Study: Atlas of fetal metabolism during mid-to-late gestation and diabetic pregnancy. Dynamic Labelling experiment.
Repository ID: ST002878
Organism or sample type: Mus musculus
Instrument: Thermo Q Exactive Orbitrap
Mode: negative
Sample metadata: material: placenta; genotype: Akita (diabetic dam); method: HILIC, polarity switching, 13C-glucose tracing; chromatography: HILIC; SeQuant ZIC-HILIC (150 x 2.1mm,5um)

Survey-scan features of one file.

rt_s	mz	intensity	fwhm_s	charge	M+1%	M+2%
493	192.021	1.8e4	13	-	-	-
493	323.060	1.8e4	30	-	-	-
496	400.988	1.7e5	10	-	-	-
496	439.084	1.5e5	13	-	-	-
496	422.970	1.2e5	10	-	-	-
496	290.966	1.0e5	17	-	-	-
496	297.954	9.3e4	13	-	-	-
496	231.026	6.2e4	16	-	-	-
496	141.007	5.4e4	23	-	-	-
496	221.059	4.2e4	13	-	-	-
496	163.023	3.7e4	20	-	-	-
496	368.050	3.4e4	20	-	-	-
496	370.029	3.3e4	17	-	-	-
496	303.933	3.0e4	33	-	-	-
496	316.042	2.5e4	17	-	-	-
496	303.093	2.5e4	13	-	-	-
496	96.964	2.4e4	76	-	-	-
496	148.042	2.3e4	20	-	-	-
496	184.060	1.5e4	27	-	-	-
496	125.096	1.2e4	64	-	-	-
500	622.066	1.5e5	20	1	15	-
500	379.927	1.4e5	17	-	-	-
500	138.978	1.4e5	26	-	-	-
500	232.020	1.2e5	16	-	-	-
500	266.087	1.1e5	20	-	-	-
500	291.082	8.8e4	13	-	-	-
500	275.943	7.8e4	13	-	-	-
500	335.964	7.5e4	13	-	-	-
500	455.922	7.5e4	17	-	-	-
500	254.033	6.9e4	13	-	-	-
500	545.978	6.6e4	13	-	-	-
500	302.063	5.8e4	20	-	-	-
500	663.045	3.7e4	13	-	-	-
500	192.989	3.3e4	47	-	-	-
500	716.899	3.3e4	13	-	-	-
500	123.900	3.1e4	166	-	-	-
500	126.903	1.7e4	60	-	-	-
500	136.990	1.7e4	17	-	-	-
500	313.033	1.5e4	17	-	-	-
503	344.025	6.3e4	17	-	-	-
503	477.904	6.0e4	20	-	-	-
503	348.969	5.2e4	17	-	-	-
503	499.886	5.0e4	23	-	-	-
503	280.012	4.4e4	23	-	-	-
503	369.020	3.9e4	13	-	-	-
503	260.124	3.5e4	17	-	-	-
503	267.072	3.1e4	13	-	-	-
503	597.862	3.1e4	20	-	-	-
503	208.027	3.1e4	13	-	-	-
503	364.063	3.1e4	13	-	-	-
503	173.015	2.3e4	13	-	-	-
503	401.909	2.2e4	20	-	-	-
503	114.957	1.4e4	70	-	-	-
506	275.020	1.8e5	20	-	-	-
506	71.012	1.8e5	26	1	10	-
506	238.976	1.7e5	17	-	-	-
506	420.019	1.7e5	20	-	-	-
506	72.992	6.8e4	23	-	-	-
506	575.880	5.6e4	17	-	-	-
506	316.953	4.3e4	23	-	-	-
506	553.898	2.6e4	13	-	-	-
506	96.983	2.4e4	76	-	-	-
506	156.947	2.4e4	20	-	-	-
506	446.945	2.3e4	13	-	-	-
506	74.989	2.2e4	546	-	-	-
506	90.026	2.0e4	30	-	-	-
506	695.839	1.9e4	13	-	-	-
510	158.924	1.9e5	23	-	-	-
510	434.862	1.9e5	17	-	-	-
510	356.998	1.8e5	17	-	-	-
510	189.050	1.7e5	20	-	-	-
510	308.056	1.6e5	37	-	-	-
510	412.880	1.5e5	17	-	-	-
510	136.960	1.5e5	30	-	-	-
510	334.878	1.5e5	13	-	-	-
510	262.031	1.5e5	23	-	-	-
510	220.882	1.4e5	20	-	-	-
510	532.838	1.0e5	17	-	-	-
510	196.893	1.0e5	20	-	-	-
510	96.971	9.7e4	23	-	-	-
510	318.875	8.8e4	26	-	-	-
510	554.820	7.7e4	20	-	-	-
510	746.280	6.5e4	17	-	-	-
510	232.901	6.2e4	27	-	-	-
510	330.878	5.9e4	20	-	-	-
510	252.972	5.8e4	20	-	-	-
510	178.883	5.8e4	20	-	-	-
510	134.924	5.6e4	30	-	-	-
510	285.048	5.3e4	20	-	-	-
510	436.825	5.1e4	17	-	-	-
510	96.972	4.8e4	37	-	-	-
510	96.959	4.6e4	10	-	-	-
510	254.935	4.6e4	17	-	-	-
510	180.898	4.3e4	30	-	-	-
510	450.836	4.2e4	20	-	-	-
510	296.121	4.1e4	17	-	-	-
510	652.797	4.1e4	14	-	-	-
510	372.116	4.0e4	17	-	-	-
510	236.872	3.8e4	33	-	-	-
510	673.857	3.7e4	17	-	-	-
510	196.949	3.5e4	17	-	-	-
510	118.012	3.5e4	23	-	-	-
510	405.126	3.3e4	13	-	-	-
510	451.124	2.8e4	23	-	-	-
510	272.946	2.5e4	17	-	-	-
510	296.893	2.2e4	17	-	-	-
510	466.996	2.0e4	13	-	-	-
510	300.865	1.5e4	17	-	-	-
513	265.041	1.9e5	23	-	-	-
513	456.844	1.0e5	23	-	-	-
513	378.979	7.6e4	20	-	-	-
513	356.860	5.8e4	20	-	-	-
513	336.060	5.7e4	17	-	-	-
513	242.033	5.7e4	24	-	-	-
513	328.936	5.5e4	20	-	-	-
513	352.859	5.3e4	23	-	-	-
513	261.037	4.8e4	17	-	-	-
513	576.802	4.3e4	20	-	-	-
513	314.879	4.2e4	30	-	-	-
513	454.836	3.9e4	17	-	-	-
513	387.115	3.6e4	20	-	-	-
513	78.960	3.4e4	17	-	-	-
513	472.818	3.2e4	23	-	-	-
513	476.956	2.9e4	17	-	-	-
513	476.818	2.8e4	17	-	-	-
513	232.129	2.5e4	20	-	-	-
513	592.776	2.4e4	17	-	-	-
513	255.074	2.3e4	17	-	-	-
513	224.081	1.8e4	20	-	-	-
513	297.242	1.4e4	33	-	-	-
516	152.985	1.0e5	30	-	-	-
516	220.898	9.7e4	37	-	-	-
516	422.024	7.3e4	24	-	-	-
516	610.163	7.1e4	17	-	-	-
516	582.119	4.4e4	17	-	-	-
516	276.894	3.4e4	37	-	-	-
516	326.972	3.0e4	17	-	-	-
516	340.857	2.9e4	30	-	-	-
516	182.011	2.7e4	24	-	-	-
516	167.943	1.9e4	85	-	-	-
516	274.954	1.8e4	20	-	-	-
516	269.211	1.7e4	76	-	-	-
516	298.876	1.7e4	55	-	-	-
516	428.014	1.6e4	17	-	-	-
516	137.023	1.6e4	76	-	-	-
516	264.038	1.5e4	24	-	-	-
520	306.082	8.7e4	13	-	-	-
520	158.942	6.8e4	89	-	-	-
520	154.994	5.3e4	20	-	-	-
520	782.140	3.8e4	20	-	-	-
520	358.867	3.6e4	37	-	-	-
520	467.032	3.5e4	13	-	-	-
520	217.972	3.5e4	10	-	-	-
520	300.883	3.2e4	68	-	-	-
520	276.865	3.0e4	40	-	-	-
520	396.852	3.0e4	27	-	-	-
520	106.979	2.4e4	23	-	-	-
520	498.938	2.2e4	14	-	-	-
520	374.841	1.3e4	20	-	-	-
523	236.987	1.7e5	17	-	-	-
523	240.546	1.2e5	17	-	-	-
523	314.964	1.2e5	13	-	-	-
523	260.891	1.1e5	44	-	-	-
523	238.909	7.9e4	37	-	-	-
523	504.082	6.5e4	17	-	-	-
523	235.990	4.8e4	13	-	-	-
523	478.826	3.1e4	20	-	-	-
523	387.008	2.9e4	13	-	-	-
523	143.044	2.6e4	13	-	-	-
523	380.849	2.1e4	20	-	-	-
523	721.095	2.0e4	20	-	-	-
523	199.132	1.2e4	79	-	-	-
526	601.136	1.9e5	27	1	24	-
526	234.912	1.5e5	31	-	-	-
526	125.023	1.3e5	17	-	-	-
526	320.995	1.0e5	17	-	-	-
526	292.042	9.7e4	20	-	-	-
526	99.007	9.3e4	17	-	-	-
526	252.923	8.7e4	44	-	-	-
526	141.018	8.0e4	17	-	-	-
526	285.018	7.9e4	17	-	-	-
526	228.047	7.8e4	17	-	-	-
526	198.999	7.2e4	20	-	-	-
526	159.028	6.7e4	17	-	-	-
526	342.977	6.2e4	13	-	-	-
526	418.972	5.7e4	13	-	-	-
526	143.033	5.7e4	34	-	-	-
526	312.890	5.1e4	41	-	-	-
526	135.023	5.0e4	27	-	-	-
526	308.097	4.8e4	13	-	-	-
526	293.045	4.4e4	20	-	-	-
526	408.990	3.4e4	13	-	-	-
526	302.985	3.2e4	13	-	-	-
526	272.088	2.5e4	34	-	-	-
526	222.060	2.4e4	13	-	-	-
526	294.879	2.1e4	13	-	-	-
526	623.117	2.0e4	13	-	-	-
526	175.945	1.9e4	27	-	-	-
526	199.060	1.4e4	59	-	-	-
530	319.042	1.7e5	27	1	11	-
